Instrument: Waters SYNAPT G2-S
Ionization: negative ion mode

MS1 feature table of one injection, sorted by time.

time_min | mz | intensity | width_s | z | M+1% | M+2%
0.54 | 656.830 | 2.5e2 | 29 | - | - | -
0.56 | 482.854 | 3.5e2 | 17 | - | - | -
0.56 | 458.893 | 3.1e2 | 7 | - | - | -
0.56 | 880.791 | 3.0e2 | 16 | - | - | -
0.56 | 700.777 | 2.7e2 | 12 | - | - | -
0.59 | 116.929 | 6.6e2 | 14 | - | - | -
0.59 | 376.904 | 3.9e2 | 22 | - | - | -
0.59 | 326.904 | 3.6e2 | 7 | - | - | -
0.59 | 858.803 | 3.2e2 | 29 | - | - | -
0.59 | 806.788 | 3.2e2 | 30 | - | - | -
0.59 | 194.940 | 2.5e2 | 7 | - | - | -
0.60 | 644.849 | 4.4e2 | 6 | - | - | -
0.60 | 618.820 | 4.4e2 | 8 | - | - | -
0.60 | 452.881 | 3.4e2 | 8 | - | - | -
0.60 | 814.762 | 3.4e2 | 8 | - | - | -
0.60 | 386.939 | 2.8e2 | 17 | - | - | -
0.60 | 226.966 | 2.8e2 | 8 | - | - | -
0.60 | 556.862 | 2.7e2 | 7 | - | - | -
0.62 | 864.821 | 3.6e2 | 7 | - | - | -
0.62 | 589.901 | 3.5e2 | 7 | - | - | -
0.62 | 566.812 | 3.5e2 | 14 | - | - | -
0.62 | 744.813 | 2.5e2 | 11 | - | - | -
0.65 | 102.957 | 1.3e3 | 20 | - | - | -
0.67 | 208.845 | 1.5e3 | 5 | - | - | -
0.67 | 502.631 | 1.2e3 | 4 | - | - | -
0.67 | 322.739 | 9.7e2 | 3 | - | - | -
0.67 | 562.589 | 7.1e2 | 5 | - | - | -
0.67 | 324.763 | 6.0e2 | 5 | - | - | -
0.67 | 504.629 | 5.8e2 | 5 | - | - | -
0.67 | 266.778 | 5.4e2 | 4 | - | - | -
0.67 | 554.575 | 4.6e2 | 4 | - | - | -
0.67 | 180.859 | 3.6e2 | 5 | - | - | -
0.67 | 384.717 | 3.5e2 | 5 | - | - | -
0.67 | 127.871 | 2.7e2 | 5 | - | - | -
0.67 | 612.534 | 2.7e2 | 4 | - | - | -
0.69 | 260.787 | 1.7e3 | 4 | - | - | -
0.69 | 193.815 | 1.6e3 | 4 | - | - | -
0.69 | 150.887 | 1.4e3 | 5 | - | - | -
0.69 | 272.795 | 1.3e3 | 5 | - | - | -
0.69 | 172.843 | 1.1e3 | 4 | - | - | -
